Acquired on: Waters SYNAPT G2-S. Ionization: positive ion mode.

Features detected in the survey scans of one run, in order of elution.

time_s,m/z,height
71,272.881,1.6e2
71,313.847,1.2e2
71,184.887,1.2e2
71,172.862,1.2e2
71,295.836,1.2e2
71,149.074,1.0e2
71,218.928,9.6e1
71,264.896,8.3e1
73,337.867,1.3e2
73,143.959,9.4e1
73,218.938,8.7e1
74,125.986,1.8e2
74,293.108,1.6e2
74,194.941,1.4e2
74,242.887,1.3e2
74,220.934,1.0e2
75,318.051,1.5e2
75,194.907,1.2e2
76,190.947,1.8e2
76,203.107,8.5e1
77,391.283,1.5e2
77,278.835,9.1e1
78,139.964,2.3e2
78,259.895,1.3e2
78,201.887,1.2e2
78,286.921,1.1e2
78,260.068,1.0e2
78,240.884,8.9e1
79,141.071,1.5e2
79,142.967,1.3e2
79,168.956,1.1e2
79,187.925,1.1e2
79,203.904,1.0e2
79,263.868,9.1e1
79,111.011,8.9e1
80,138.964,3.4e2
80,186.967,1.4e2
80,318.865,1.4e2
80,125.963,1.1e2
80,170.914,8.8e1
